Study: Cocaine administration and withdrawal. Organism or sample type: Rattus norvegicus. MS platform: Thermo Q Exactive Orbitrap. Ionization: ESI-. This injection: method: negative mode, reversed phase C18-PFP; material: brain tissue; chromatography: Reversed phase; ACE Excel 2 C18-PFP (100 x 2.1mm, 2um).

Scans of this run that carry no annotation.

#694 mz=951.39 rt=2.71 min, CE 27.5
(934.10, 9)
(933.04, 4)
(930.60, 6)
(929.97, 20)
(929.15, 100)
(921.03, 3)
(920.12, 14)
(919.21, 15)
(910.27, 2)
(907.45, 2)
(906.76, 3)
(905.69, 3)
(901.30, 2)
(899.05, 3)
(898.44, 4)
(897.57, 5)
(896.92, 4)
(881.35, 2)
(873.57, 4)
(849.76, 2)
(744.40, 3)
(701.54, 3)

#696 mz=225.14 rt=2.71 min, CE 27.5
(209.07, 2)
(208.06, 5)
(207.09, 65)
(202.50, 2)
(197.12, 2)
(192.25, 6)
(182.12, 3)
(180.91, 6)
(179.96, 3)
(153.21, 3)
(143.89, 2)
(143.10, 19)
(124.96, 8)
(123.01, 1)
(84.15, 2)
(82.96, 100)
(81.08, 14)

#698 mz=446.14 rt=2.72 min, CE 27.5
(429.05, 2)
(428.13, 1)
(402.10, 1)
(367.16, 17)
(366.19, 100)
(364.11, 14)
(335.07, 2)
(334.11, 8)

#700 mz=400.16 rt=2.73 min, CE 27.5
(383.02, 100)
(207.03, 15)
(192.06, 36)
(190.00, 9)

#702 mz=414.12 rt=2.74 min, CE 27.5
(397.11, 4)
(396.05, 5)
(355.06, 100)
(338.02, 35)
(282.12, 3)

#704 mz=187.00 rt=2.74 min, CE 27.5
(186.93, 100)
(168.96, 1)
(167.96, 1)
(143.06, 1)
(125.10, 1)
(108.05, 4)
(106.97, 46)
(80.87, 25)
(79.91, 28)

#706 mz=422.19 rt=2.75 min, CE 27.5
(406.19, 14)
(405.07, 100)
(379.07, 1)
(378.04, 9)
(334.17, 2)
(287.06, 6)

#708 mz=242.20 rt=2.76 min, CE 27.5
(208.93, 3)
(201.19, 8)
(200.08, 100)
(198.06, 2)
(183.12, 3)
(165.13, 2)

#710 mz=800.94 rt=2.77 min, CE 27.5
(784.15, 9)
(782.24, 2)
(777.72, 2)
(769.29, 1)
(767.35, 1)
(756.15, 1)
(755.47, 1)
(478.45, 1)
(422.05, 2)
(400.15, 100)
(383.16, 6)
(378.17, 4)
(361.16, 2)

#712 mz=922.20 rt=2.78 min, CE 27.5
(912.95, 10)
(905.44, 5)
(904.61, 40)
(903.96, 49)
(900.83, 9)
(900.01, 21)
(897.90, 5)
(892.11, 19)
(891.26, 100)
(882.70, 8)
(882.03, 4)
(876.29, 6)
(824.31, 21)
(823.22, 38)
(822.61, 6)
(812.49, 10)
(811.82, 11)
(554.43, 6)
(521.32, 5)
(520.17, 14)
(517.21, 4)
(400.20, 11)

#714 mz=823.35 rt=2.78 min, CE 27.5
(813.88, 7)
(812.94, 11)
(807.26, 27)
(806.28, 100)
(805.08, 10)
(804.15, 16)
(801.20, 2)
(800.22, 7)
(795.90, 4)
(792.05, 7)
(791.16, 12)
(790.19, 12)
(789.30, 32)
(780.30, 2)
(779.23, 3)
(778.43, 4)
(733.39, 2)
(422.21, 62)
(405.17, 23)
(401.18, 2)
(400.23, 43)
(383.15, 5)

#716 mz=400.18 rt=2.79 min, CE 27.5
(383.07, 88)
(356.01, 1)
(206.93, 47)
(192.10, 100)
(190.07, 20)
(150.11, 2)
(146.16, 2)
(144.15, 1)

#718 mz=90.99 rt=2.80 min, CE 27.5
(90.87, 100)
(89.03, 4)
(70.91, 8)
(58.97, 9)

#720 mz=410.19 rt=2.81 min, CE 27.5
(400.46, 2)
(393.24, 18)
(392.22, 93)
(391.04, 5)
(388.55, 1)
(378.86, 2)
(367.19, 2)
(366.20, 9)
(365.11, 3)
(348.23, 4)
(330.53, 1)
(282.30, 11)
(281.11, 100)
(264.15, 6)
(263.17, 49)
(260.16, 1)
(219.19, 10)
(187.22, 3)
(129.07, 1)
(127.92, 25)

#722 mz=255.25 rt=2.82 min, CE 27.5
(255.27, 47)
(252.29, 12)
(247.08, 9)
(238.15, 24)
(236.94, 100)
(233.18, 6)
(228.10, 6)
(226.92, 20)
(224.03, 6)
(212.06, 18)
(210.96, 40)
(209.53, 10)
(208.14, 8)
(198.03, 9)
(197.27, 10)
(194.97, 5)
(194.06, 7)
(179.02, 6)
(166.52, 10)
(127.90, 5)
(114.16, 4)
(113.03, 7)

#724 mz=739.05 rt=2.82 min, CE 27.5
(731.00, 3)
(729.96, 62)
(721.91, 16)
(721.04, 92)
(717.23, 13)
(711.33, 5)
(710.29, 10)
(708.90, 16)
(708.10, 100)
(699.87, 5)
(699.20, 24)
(674.86, 3)
(666.34, 5)
(646.19, 11)
(637.46, 4)
(636.81, 3)
(615.28, 4)
(577.32, 2)
(563.09, 2)
(516.24, 2)
(515.25, 9)
(514.21, 5)

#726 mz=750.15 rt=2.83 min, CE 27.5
(741.92, 2)
(740.95, 29)
(733.19, 2)
(732.44, 9)
(731.56, 14)
(728.93, 24)
(728.10, 100)
(719.89, 17)
(719.13, 83)
(711.45, 3)
(710.44, 9)
(688.29, 5)
(685.56, 2)
(667.35, 3)
(666.43, 9)
(658.47, 2)
(657.53, 4)
(656.80, 12)
(635.85, 4)
(635.06, 13)
(630.29, 3)
(626.10, 6)

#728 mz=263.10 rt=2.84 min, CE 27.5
(246.23, 7)
(245.11, 16)
(243.96, 4)
(240.87, 7)
(235.11, 3)
(231.77, 10)
(222.21, 3)
(220.17, 6)
(219.12, 20)
(217.95, 3)
(207.85, 5)
(193.08, 6)
(192.09, 9)
(187.95, 14)
(178.96, 20)
(178.06, 26)
(163.13, 4)
(141.97, 24)
(115.98, 92)
(105.49, 8)
(99.03, 7)
(97.98, 100)

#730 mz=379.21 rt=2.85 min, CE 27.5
(379.56, 2)
(369.40, 2)
(363.15, 4)
(362.09, 3)
(360.99, 7)
(336.14, 4)
(335.12, 6)
(334.00, 8)
(304.12, 1)
(218.14, 9)
(217.10, 100)

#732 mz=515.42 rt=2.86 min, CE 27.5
(500.92, 25)
(499.19, 20)
(498.16, 66)
(497.26, 42)
(496.12, 30)
(493.68, 19)
(490.29, 19)
(484.53, 25)
(483.58, 10)
(472.11, 64)
(471.19, 100)
(470.05, 40)
(455.29, 11)
(454.31, 13)
(440.15, 13)
(436.48, 14)
(434.20, 17)
(426.13, 28)
(417.24, 25)
(373.28, 15)
(237.14, 34)
(225.97, 33)

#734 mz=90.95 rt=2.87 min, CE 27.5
(90.97, 100)
(89.02, 3)
(71.04, 9)
(58.93, 5)

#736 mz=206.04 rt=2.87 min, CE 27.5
(187.13, 1)
(176.94, 1)
(166.98, 1)
(161.89, 100)

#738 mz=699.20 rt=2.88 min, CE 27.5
(684.26, 12)
(682.26, 7)
(681.15, 9)
(679.97, 11)
(677.25, 6)
(668.21, 5)
(667.42, 9)
(666.45, 10)
(653.42, 7)
(643.07, 4)
(614.08, 4)
(610.04, 5)
(604.86, 3)
(442.98, 17)
(442.36, 11)
(383.13, 100)
(341.04, 74)
(340.42, 12)
(280.89, 15)
(262.92, 6)
(255.24, 11)
(220.92, 4)

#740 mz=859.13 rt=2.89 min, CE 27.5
(850.68, 4)
(849.88, 14)
(842.04, 47)
(841.20, 100)
(837.08, 2)
(833.02, 2)
(832.33, 6)
(827.63, 2)
(815.18, 14)
(814.34, 9)
(806.52, 2)
(805.78, 19)
(794.59, 2)
(785.82, 4)
(778.06, 6)
(777.09, 6)
(769.50, 3)
(768.75, 3)
(750.23, 11)
(737.25, 2)
(659.07, 3)
(637.74, 3)

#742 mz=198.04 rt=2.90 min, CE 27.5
(181.07, 100)
(72.02, 1)

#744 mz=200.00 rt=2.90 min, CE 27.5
(182.95, 100)
(182.03, 34)
(181.16, 3)
(71.94, 2)

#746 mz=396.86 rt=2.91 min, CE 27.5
(197.99, 100)
(181.04, 3)

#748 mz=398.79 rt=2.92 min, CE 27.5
(200.00, 7)
(198.94, 87)
(197.99, 100)
(180.92, 1)

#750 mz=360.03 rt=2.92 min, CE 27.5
(341.94, 4)
(311.96, 55)
(300.10, 5)
(282.03, 2)
(269.96, 100)
(240.11, 2)
(198.01, 24)

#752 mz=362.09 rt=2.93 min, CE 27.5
(343.97, 4)
(343.10, 4)
(314.04, 60)
(313.08, 30)
(312.02, 3)
(302.15, 6)
(301.06, 3)
(284.03, 2)
(272.00, 100)
(270.96, 50)
(270.00, 17)
(242.00, 4)
(200.08, 23)
(198.99, 10)
(198.03, 6)

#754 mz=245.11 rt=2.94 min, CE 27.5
(201.19, 100)

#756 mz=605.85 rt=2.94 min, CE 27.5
(575.02, 2)
(360.04, 100)
(312.10, 6)
(294.00, 1)
(270.04, 15)
(197.92, 14)
(181.03, 1)

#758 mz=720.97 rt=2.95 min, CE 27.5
(360.03, 100)
(312.08, 11)
(294.04, 2)
(282.05, 1)
(269.94, 23)

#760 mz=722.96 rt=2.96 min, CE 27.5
(710.06, 4)
(362.08, 2)
(361.05, 39)
(360.03, 100)
(341.96, 1)
(313.11, 4)
(312.04, 11)
(300.13, 1)
(294.12, 3)
(272.05, 1)
(271.09, 4)
(269.94, 20)
(240.12, 1)

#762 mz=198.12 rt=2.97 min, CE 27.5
(181.94, 6)
(180.92, 100)
(164.99, 2)
(153.91, 1)
(152.91, 1)
(72.02, 2)

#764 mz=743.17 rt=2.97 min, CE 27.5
(711.62, 1)
(695.02, 1)
(654.13, 13)
(653.09, 100)
(635.10, 2)
(582.17, 7)
(581.09, 44)
(563.07, 16)
(491.09, 6)
(419.06, 2)
(382.23, 1)
(360.13, 6)
(351.84, 3)
(312.14, 2)
(304.04, 1)
(292.07, 5)
(269.98, 6)

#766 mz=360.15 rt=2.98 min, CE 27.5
(342.02, 7)
(324.10, 8)
(312.06, 40)
(300.04, 6)
(282.04, 2)
(269.92, 100)
(198.07, 22)

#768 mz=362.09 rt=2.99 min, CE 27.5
(344.07, 11)
(343.02, 8)
(326.09, 9)
(325.04, 6)
(314.05, 44)
(313.10, 23)
(312.17, 3)
(301.98, 8)
(300.97, 2)
(284.17, 2)
(283.25, 1)
(272.10, 100)
(271.10, 59)
(270.07, 17)
(242.23, 1)
(200.05, 24)
(199.02, 8)
(197.98, 5)
(160.98, 1)

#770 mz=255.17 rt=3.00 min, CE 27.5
(255.09, 10)
(241.05, 15)
(240.01, 100)
(237.05, 1)
(213.12, 6)
(211.92, 32)
(210.41, 1)

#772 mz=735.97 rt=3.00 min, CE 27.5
(644.99, 1)
(625.12, 4)
(624.27, 5)
(623.19, 2)
(360.06, 100)
(342.03, 1)
(324.19, 2)
(312.07, 7)
(299.98, 2)
(294.19, 2)
(270.01, 22)

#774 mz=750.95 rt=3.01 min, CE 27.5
(631.12, 2)
(375.09, 100)
(255.08, 36)
(212.07, 1)

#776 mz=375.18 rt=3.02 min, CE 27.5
(257.06, 1)
(256.12, 3)
(255.05, 100)
(241.04, 4)

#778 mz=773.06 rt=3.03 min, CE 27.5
(753.48, 2)
(713.10, 1)
(655.01, 3)
(653.14, 100)
(543.30, 1)
(535.19, 5)
(533.20, 14)
(521.23, 1)
(457.28, 8)
(396.91, 20)

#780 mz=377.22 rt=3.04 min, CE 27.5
(360.15, 21)
(359.19, 100)
(358.06, 4)
(341.12, 11)
(334.17, 6)
(333.11, 5)
(332.10, 9)
(316.27, 4)
(315.29, 5)
(311.07, 41)
(290.23, 9)
(269.12, 3)
(257.08, 19)
(256.08, 39)
(255.05, 14)
(244.12, 6)
(243.08, 48)
(242.10, 37)
(241.03, 90)
(239.03, 11)
(214.25, 5)
(212.12, 3)

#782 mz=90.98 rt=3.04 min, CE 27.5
(90.91, 100)
(89.03, 5)
(70.98, 10)
(58.96, 5)

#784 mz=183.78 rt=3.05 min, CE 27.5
(165.93, 17)
(165.11, 40)
(162.97, 3)
(157.09, 3)
(155.26, 8)
(154.10, 5)
(151.78, 3)
(145.93, 4)
(142.89, 4)
(141.24, 3)
(139.91, 15)
(138.86, 100)
(137.00, 6)
(125.09, 10)
(123.06, 3)
(109.13, 5)
(103.00, 4)
(101.23, 9)
(88.92, 42)
(86.97, 4)
(68.76, 6)
(57.05, 8)

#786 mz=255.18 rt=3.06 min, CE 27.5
(255.14, 26)
(241.35, 2)
(240.66, 10)
(239.99, 81)
(238.22, 3)
(237.08, 24)
(236.03, 2)
(225.13, 3)
(224.07, 3)
(222.02, 4)
(215.13, 2)
(213.02, 14)
(212.10, 100)
(211.05, 9)
(210.07, 8)
(208.25, 2)
(193.18, 7)
(192.05, 3)
(190.61, 2)
(183.39, 5)
(181.13, 3)
(112.97, 3)

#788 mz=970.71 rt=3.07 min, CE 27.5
(961.54, 3)
(960.84, 9)
(954.09, 3)
(953.07, 54)
(952.18, 100)
(943.89, 2)
(942.93, 1)
(916.68, 2)
(787.03, 10)
(786.06, 35)
(778.12, 2)
(777.18, 11)
(769.45, 1)
(747.28, 2)
(746.05, 5)
(738.06, 8)
(737.13, 24)
(672.73, 1)
(350.30, 1)
(349.25, 5)

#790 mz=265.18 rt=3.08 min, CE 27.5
(237.07, 3)
(231.22, 1)
(223.04, 4)
(206.93, 1)
(205.94, 11)
(195.03, 9)
(194.01, 100)
(152.02, 3)

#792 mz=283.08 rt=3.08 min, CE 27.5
(268.18, 2)
(266.19, 15)
(265.11, 100)
(256.12, 4)
(255.10, 19)
(241.05, 8)
(240.03, 5)
(239.25, 1)
(237.98, 2)
(211.93, 1)
(211.11, 1)

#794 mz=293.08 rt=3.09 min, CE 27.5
(250.07, 13)
(249.03, 100)

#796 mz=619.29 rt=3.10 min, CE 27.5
(602.36, 11)
(601.26, 17)
(600.09, 11)
(584.28, 4)
(576.51, 41)
(575.37, 100)
(559.18, 5)
(505.33, 24)
(504.42, 12)
(454.25, 15)
(449.33, 6)
(448.31, 13)
(409.31, 8)
(397.29, 7)
(391.58, 5)
(365.23, 7)
(357.23, 6)
(340.24, 8)
(301.06, 5)
(226.08, 25)
(211.09, 18)
(208.11, 19)

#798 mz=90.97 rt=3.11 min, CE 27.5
(90.96, 100)
(89.03, 4)
(70.92, 9)
(58.94, 5)

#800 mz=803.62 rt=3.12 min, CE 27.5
(692.96, 59)
(692.05, 100)

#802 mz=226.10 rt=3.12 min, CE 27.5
(198.13, 1)
(182.94, 3)
(181.98, 38)
(180.95, 100)
(124.96, 2)
(83.10, 1)

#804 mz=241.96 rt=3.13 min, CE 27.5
(224.91, 100)

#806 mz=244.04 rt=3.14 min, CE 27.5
(227.90, 2)
(226.87, 100)

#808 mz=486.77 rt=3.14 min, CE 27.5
(243.93, 79)
(243.13, 17)
(241.99, 100)
(226.96, 5)
(224.95, 6)

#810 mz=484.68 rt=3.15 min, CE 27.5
(242.07, 100)
(225.07, 4)

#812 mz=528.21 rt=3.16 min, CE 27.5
(510.89, 6)
(510.04, 8)
(508.96, 22)
(493.18, 2)
(453.27, 2)
(408.26, 1)
(391.04, 2)
(390.11, 4)
(367.29, 16)
(366.10, 100)
(358.17, 3)
(348.21, 1)
(335.12, 5)
(334.14, 27)
(302.20, 1)
(301.29, 2)
(300.17, 6)
(244.00, 4)
(241.96, 1)
(226.86, 1)
